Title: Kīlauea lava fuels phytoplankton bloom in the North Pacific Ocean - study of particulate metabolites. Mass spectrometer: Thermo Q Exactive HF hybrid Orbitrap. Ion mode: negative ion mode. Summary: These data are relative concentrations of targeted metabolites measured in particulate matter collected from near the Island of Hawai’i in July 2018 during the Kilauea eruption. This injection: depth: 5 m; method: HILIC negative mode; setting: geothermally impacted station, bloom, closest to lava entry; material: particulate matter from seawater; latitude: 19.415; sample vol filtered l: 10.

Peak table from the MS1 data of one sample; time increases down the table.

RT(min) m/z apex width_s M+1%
17.95 60.9475 1.6e5 11 -
17.95 152.0346 1.2e5 180 -
17.95 229.8875 7.8e4 6 -
17.95 238.8701 7.4e4 21 -
17.98 60.9570 1.7e5 10 -
18.00 60.9666 2.0e5 25 -
18.00 280.9058 6.9e4 19 -
18.01 214.0804 2.5e5 84 -
18.01 82.0287 1.1e5 7 -
18.01 180.9119 7.3e4 5 -
18.03 249.8841 8.0e4 10 -
18.03 133.9841 6.6e4 11 -
18.05 131.0354 1.3e5 11 -
18.08 241.8951 7.7e4 10 -
18.08 192.9339 7.5e4 13 -
18.09 60.9742 1.2e5 27 -
18.09 61.0096 1.2e5 7 -
18.11 83.0239 3.6e5 12 -
18.11 211.2818 5.4e4 9 -
18.14 61.0087 8.6e4 8 -
18.14 224.9271 5.5e4 11 -
18.17 109.0397 3.1e5 17 -
18.17 89.0233 8.9e4 36 -
18.19 125.8991 3.5e5 74 -
18.19 61.0036 1.6e5 45 -
18.21 292.8579 9.0e4 14 -
18.21 107.9331 7.5e4 11 -
18.22 240.8708 9.7e4 78 -
18.22 172.9573 9.0e4 51 -
18.22 134.9809 8.4e4 9 -
18.24 284.2682 9.5e4 16 -
18.24 324.8549 6.6e4 12 -
18.25 133.9842 5.9e4 6 -
18.27 249.8839 9.2e4 35 -
18.28 250.9249 9.7e4 13 -
18.30 214.8325 1.5e5 42 -
18.30 60.9789 1.2e5 23 -
18.30 60.9742 1.2e5 31 -
18.32 91.0290 2.4e5 10 -
18.32 353.8514 6.1e4 5 -
18.33 207.9531 9.1e4 32 -
18.35 60.9571 1.8e5 18 -
18.35 108.9364 7.1e4 16 -
18.36 227.7759 1.3e5 50 -
18.36 98.0236 8.5e4 33 -
18.38 60.9672 2.9e5 22 -
18.38 208.9497 8.9e4 41 -
18.38 234.8724 5.5e4 9 -
18.39 61.0269 2.0e5 35 -
18.39 253.9030 9.9e4 16 -
18.39 279.8898 7.6e4 11 -
18.39 233.1546 7.1e4 12 -
18.41 133.0173 6.0e4 10 -
18.43 299.8580 7.5e4 13 -
18.43 84.0079 5.2e4 9 -
18.44 60.9735 1.3e5 17 -
18.46 348.8584 6.8e4 8 -
18.47 250.8944 1.0e5 11 -
18.49 121.0509 1.3e5 11 -
18.51 109.0397 2.8e5 14 -
18.51 132.0558 1.6e5 12 -
18.51 89.0233 7.4e4 9 -
18.54 61.0094 1.2e5 18 -
18.54 95.9791 9.0e4 101 -
18.54 228.9053 8.2e4 28 -
18.55 232.8961 8.9e4 5 -
18.57 176.9562 1.4e5 15 -
18.58 218.9139 5.8e4 9 -
18.62 259.8789 8.1e4 9 -
18.62 223.9305 6.2e4 11 -
18.63 60.9474 1.9e5 4 -
18.63 61.0359 1.8e5 9 -
18.63 61.9980 1.2e5 14 -
18.63 303.8767 9.3e4 9 -
18.63 186.9330 8.2e4 9 -
18.63 199.1698 6.7e4 5 -
18.65 108.9364 7.6e4 8 -
18.65 261.8919 6.4e4 6 -
18.68 227.7732 1.1e5 12 -
18.68 184.0069 8.2e4 6 -
18.68 98.9548 6.8e4 7 -
18.70 60.9672 2.9e5 18 -
18.70 61.0268 1.9e5 32 -
18.70 229.8876 8.5e4 14 -
18.70 244.9038 6.8e4 7 -
18.71 129.0547 6.9e4 16 -
18.73 61.0269 1.7e5 28 -
18.73 61.0095 1.5e5 12 -
18.73 133.9843 6.4e4 9 -
18.74 253.9028 1.2e5 9 -
18.77 172.9573 7.3e4 13 -
18.79 60.9738 1.1e5 12 -
18.81 163.0620 9.5e4 14 -
18.81 108.9363 7.9e4 17 -
18.81 90.0087 7.0e4 9 -
18.82 258.8830 1.3e5 34 -
18.82 324.8549 9.6e4 11 -
18.82 312.8758 8.7e4 19 -
18.84 83.0239 3.6e5 7 -
18.84 132.0557 2.8e5 11 -
18.84 145.0511 2.4e5 5 -
18.84 122.0350 1.9e5 12 -
18.84 92.0243 1.8e5 5 -
18.84 131.0353 1.4e5 8 -
18.84 134.0351 1.4e5 8 -
18.84 136.0507 1.1e5 9 -
18.84 120.0557 1.1e5 20 -
18.84 136.8909 6.8e4 11 -
18.86 212.8724 8.9e4 15 -
18.86 228.0702 6.1e4 14 -
18.86 134.9809 5.6e4 20 -
18.87 78.9579 8.8e4 12 -
18.89 227.7744 1.4e5 36 -
18.89 276.8390 1.3e5 12 -
18.89 118.0401 1.1e5 14 -
18.89 84.0079 8.1e4 12 -
18.89 93.0084 5.4e4 7 -
18.90 118.9411 2.5e5 12 -
18.90 283.6297 6.4e4 32 -
18.90 138.9135 5.5e4 11 -
18.92 61.0359 2.1e5 16 -
18.92 158.9246 1.8e5 13 -
18.92 132.8670 7.9e4 8 -
18.92 184.0072 5.5e4 6 -
18.95 294.8498 8.8e4 7 -
18.98 249.9705 1.3e5 188 -
19.02 61.0089 1.2e5 7 -
19.02 180.9576 6.2e4 7 -
19.03 60.9568 2.4e5 42 -
19.05 91.0210 1.8e5 263 -
19.05 89.0233 7.6e4 18 -
19.08 214.0802 2.3e5 49 -
19.08 195.9193 1.0e5 25 -
19.08 61.0095 1.0e5 19 -
19.10 346.8721 3.5e5 171 -
19.10 229.8873 9.5e4 11 -
19.10 253.9029 7.8e4 12 -
19.11 240.8708 9.2e4 40 -
19.11 208.9498 7.8e4 5 -
19.11 84.0079 6.1e4 9 -
19.11 200.9115 6.0e4 16 -
19.13 61.0271 1.6e5 6 -
19.13 60.9576 1.5e5 5 -
19.13 192.9339 1.2e5 9 -
19.13 87.0076 8.0e4 31 -
19.14 249.8840 1.4e5 19 -
19.14 284.8781 8.5e4 6 -
19.16 174.9405 1.3e5 53 -
19.16 284.2683 9.5e4 12 -
19.16 172.9573 8.7e4 16 -
19.17 61.0269 2.1e5 11 -
19.17 207.9530 8.7e4 23 -
19.19 296.8833 9.1e4 12 -
19.19 172.9763 7.9e4 15 -
19.19 228.0701 7.8e4 11 -
19.21 270.8906 1.0e5 9 -
19.21 228.9054 8.6e4 10 -
19.21 187.9302 5.5e4 9 -
19.25 60.9822 3.7e5 5 -
19.25 114.9351 3.7e5 4 -
19.25 138.9135 7.0e4 16 -
19.27 253.9031 1.1e5 10 -
19.27 353.8500 9.7e4 7 -
19.27 199.1700 9.5e4 15 -
19.27 330.8588 8.8e4 12 -
19.27 226.8856 8.4e4 9 -
19.27 306.9003 7.8e4 10 -
19.29 85.0283 6.2e4 20 -
19.35 61.0032 2.6e5 6 -
19.35 61.0359 1.9e5 9 -
19.35 180.9575 7.8e4 11 -
19.36 60.9672 3.2e5 34 -
19.36 213.0737 2.4e5 9 -
19.36 61.0273 1.7e5 11 -
19.36 109.9410 9.9e4 150 -
19.36 224.9273 9.0e4 9 -
19.36 208.9498 7.1e4 11 -
19.38 303.8766 1.1e5 7 -
19.40 284.8779 9.5e4 10 -
19.40 150.9374 7.5e4 6 -
19.40 187.9303 6.6e4 10 -
19.41 258.8831 1.2e5 63 -
19.43 60.9745 1.2e5 16 -
19.43 129.0547 8.3e4 16 -
19.43 172.9573 7.7e4 17 -
19.43 133.9843 5.9e4 8 -
19.44 109.0397 3.3e5 4 -
19.44 91.0290 2.5e5 10 -
19.44 288.9020 9.2e4 6 -
19.44 186.9329 6.2e4 12 -
19.46 341.8429 7.7e4 8 -
19.48 195.9192 9.0e4 12 -
19.49 348.8700 2.7e5 219 -
19.49 227.7773 1.4e5 23 -
19.49 165.0187 1.0e5 129 -
19.49 244.9037 8.8e4 18 -
19.49 312.8756 8.1e4 20 -
19.52 61.0091 1.2e5 23 -
19.54 253.9029 1.1e5 14 -
19.55 250.9251 7.0e4 19 -
19.55 136.9391 6.9e4 7 -
19.57 132.0558 2.9e5 8 -
19.57 118.9652 2.1e5 79 -
19.57 118.0401 1.2e5 15 -
19.57 98.0237 9.2e4 36 -
19.57 234.8721 7.0e4 9 -
19.59 60.8698 3.5e5 9 -
19.59 228.9052 8.9e4 14 -
19.59 228.0701 7.7e4 8 -
19.59 212.8720 7.0e4 8 -
19.60 211.9173 9.8e4 14 -
19.62 208.9496 8.0e4 10 -
19.63 214.0807 2.3e5 32 -
19.63 76.9902 1.8e5 114 -
19.63 61.0099 1.2e5 28 -
19.63 60.9739 1.2e5 28 -
19.63 152.0346 1.0e5 151 -
19.63 306.9003 8.3e4 8 -
19.65 232.8965 6.0e4 8 -
19.67 114.9351 3.5e5 9 -
19.67 133.9842 6.6e4 13 -
19.68 81.0446 1.1e5 9 -
19.68 84.0079 9.2e4 9 -
19.68 224.9271 6.7e4 11 -
19.68 200.9116 5.1e4 13 -
19.70 250.9250 9.0e4 16 -
19.70 348.8580 6.9e4 11 -
19.71 60.9567 2.3e5 30 -
19.71 341.8431 7.6e4 6 -
19.73 68.0129 2.0e5 10 -
19.73 136.0508 1.5e5 8 -
19.73 82.0287 1.4e5 10 -
19.73 121.0509 1.3e5 10 -
19.73 95.0240 1.2e5 10 -
19.73 120.0557 1.1e5 16 -
19.73 303.8765 9.6e4 13 -
19.76 330.8589 8.8e4 17 -
19.76 136.9392 7.0e4 5 -
19.78 109.0397 3.1e5 10 -
19.78 190.9745 7.4e4 9 -
19.79 60.8703 3.6e5 6 -
19.79 61.0031 1.7e5 7 -
19.79 89.0232 8.2e4 21 -
19.79 199.1699 6.8e4 12 -
19.79 100.9845 6.2e4 7 -
19.79 139.9372 5.3e4 4 -
19.81 212.8345 1.4e5 29 -
19.81 61.9982 1.3e5 10 -
19.81 61.0096 1.2e5 8 -
19.81 283.6297 6.8e4 44 -
19.84 318.8586 2.2e5 12 -
19.84 61.0057 9.3e4 7 -
19.86 132.9834 2.4e5 100 -
19.86 94.9631 1.2e5 118 -
19.86 229.8874 9.8e4 11 -
19.87 107.9331 1.2e5 52 -
19.87 207.9530 6.9e4 34 -
19.87 361.8398 6.7e4 10 -
19.89 299.8579 8.5e4 7 -
19.90 192.9339 9.1e4 45 -
19.90 61.1153 8.9e4 9 -
19.92 211.9174 9.4e4 10 -
19.93 306.9005 5.6e4 5 -
19.95 294.8774 1.1e5 36 -
19.95 211.2819 5.4e4 5 -
19.97 208.9497 8.8e4 12 -
19.98 283.8803 2.6e5 19 -
19.98 296.8834 9.9e4 25 -
19.98 134.8937 9.2e4 10 -
19.98 172.9763 6.4e4 7 -
20.00 61.0089 1.1e5 9 -
20.03 114.9352 3.6e5 18 -
20.03 199.1699 7.3e4 16 -
20.03 250.9249 6.9e4 11 -
20.05 60.8698 3.4e5 4 -
20.05 61.0029 2.1e5 11 -
20.05 68.0129 2.0e5 14 -
20.05 148.0508 1.5e5 8 -
20.05 150.9586 1.4e5 124 -
20.05 60.9742 1.2e5 6 -
20.05 258.8830 1.0e5 10 -
20.05 133.9842 6.9e4 4 -
20.06 211.9176 7.3e4 10 -
20.08 241.8952 2.3e5 21 -
20.08 61.0269 2.0e5 30 -
20.08 75.9934 1.8e5 139 -
20.08 129.0911 1.5e5 26 -
20.08 324.8549 1.4e5 6 -
20.08 299.8579 1.0e5 9 -
20.09 244.9037 8.3e4 12 -
20.09 210.9081 8.3e4 8 -
20.11 228.9053 9.1e4 10 -
20.11 344.8507 7.1e4 9 -
20.12 240.8709 8.0e4 32 -
20.14 61.0091 1.2e5 52 -
20.16 206.9522 2.9e5 203 -
20.16 60.9572 1.7e5 8 -
20.16 176.9562 1.3e5 31 -
20.16 224.9271 8.4e4 33 -
20.17 272.9246 1.6e5 129 -
20.17 60.9766 1.2e5 10 -
20.17 252.8925 1.2e5 9 -
20.19 109.0397 2.9e5 6 -
20.19 253.9029 1.4e5 20 -
20.19 98.0236 1.0e5 30 -
20.19 288.9019 9.4e4 13 -
20.19 229.8874 7.8e4 7 -
20.20 262.9019 6.4e4 7 -
20.22 60.9737 1.3e5 29 -
20.22 282.8699 9.2e4 7 -
20.22 184.0070 8.0e4 19 -
20.24 114.9352 3.3e5 10 -
20.24 207.9529 7.4e4 11 -
20.25 330.8590 8.7e4 29 -
20.25 172.9762 8.4e4 7 -
20.25 134.9809 6.2e4 7 -
20.27 238.9077 1.6e5 15 -
20.27 61.0036 9.6e4 5 -
20.28 237.9043 7.9e4 11 -
20.30 227.7767 1.3e5 28 -
20.30 134.8937 9.6e4 16 -
20.31 132.0558 3.6e5 10 -
20.31 145.0512 3.5e5 8 -
20.31 91.0290 3.1e5 5 -
20.31 68.0129 2.9e5 12 -
20.31 131.0354 2.9e5 5 -
20.31 121.0509 2.1e5 5 -
20.31 134.0350 2.0e5 6 -
20.31 163.0618 1.9e5 5 -
20.31 148.0508 1.9e5 14 -
20.31 82.0286 1.4e5 13 -
20.31 129.0547 8.5e4 24 -
20.33 252.8924 8.1e4 10 -
20.35 95.9790 7.5e4 12 -
20.36 284.2682 8.9e4 13 -
20.36 283.6296 8.3e4 17 -
20.38 290.8665 1.2e5 93 -
20.38 353.8504 1.0e5 24 -
20.38 300.8680 8.4e4 7 -
20.39 158.0075 2.1e5 39 -
20.39 244.9039 8.8e4 8 -
20.39 89.0233 8.2e4 10 -
20.41 190.9183 3.5e5 208 -
20.41 188.9539 2.2e5 135 -
20.41 303.8767 1.4e5 62 -
20.41 88.0029 8.4e4 4 -
20.43 296.8831 9.1e4 10 -
20.43 250.9250 8.3e4 6 -
20.43 341.8427 8.2e4 11 -
20.43 229.8876 8.0e4 13 -
20.43 228.0700 8.0e4 7 -
20.44 172.9763 9.1e4 30 -
20.47 143.9148 1.1e5 12 -
20.47 322.8626 8.8e4 19 -
20.49 165.0187 7.2e4 10 -
20.50 214.0805 2.6e5 42 -
20.50 61.0269 2.1e5 30 -
20.50 227.7727 1.3e5 17 -
20.50 107.9331 1.1e5 80 -
20.50 361.8393 7.5e4 9 -
20.52 60.9749 1.1e5 21 -
20.52 134.9810 6.6e4 22 -
20.52 284.3811 5.5e4 5 -
20.54 245.8936 7.4e4 6 -
20.54 133.9843 6.5e4 9 -
20.55 211.9176 6.8e4 27 -
20.55 96.9764 6.2e4 10 -
20.58 102.9876 1.7e5 46 -
20.58 214.9334 1.4e5 62 -
20.58 89.0232 6.4e4 5 -
20.60 211.2820 6.2e4 10 -
20.62 114.9351 3.0e5 4 -
20.62 65.0132 2.1e5 13 -
20.62 288.9022 8.6e4 17 -
20.62 237.9043 6.6e4 10 -
20.63 134.8937 7.9e4 15 -
20.65 96.9686 3.0e5 57 -
20.65 95.9791 8.6e4 31 -
20.66 232.8961 9.8e4 15 -
20.66 282.8699 9.5e4 12 -
20.68 138.9134 7.1e4 9 -
20.70 184.9375 2.2e5 32 -
20.70 60.9572 1.6e5 11 -
20.70 63.9996 7.6e4 10 -
20.71 137.9397 2.7e5 52 -
20.71 258.8831 1.3e5 52 -
20.71 227.7714 1.1e5 10 -
20.71 361.8386 1.0e5 39 -
20.71 187.9304 6.6e4 9 -
20.73 199.1700 6.0e4 6 -
20.73 300.8684 5.6e4 13 -
20.74 207.9530 7.8e4 23 -
20.74 223.9307 7.8e4 25 -
20.74 285.8787 7.7e4 14 -
20.76 130.0401 1.5e5 9 -
20.76 208.9497 1.1e5 27 -
20.76 344.8511 8.1e4 12 -
20.77 132.0558 1.9e5 13 -
20.77 195.9193 9.4e4 24 -
20.79 353.8505 7.9e4 7 -
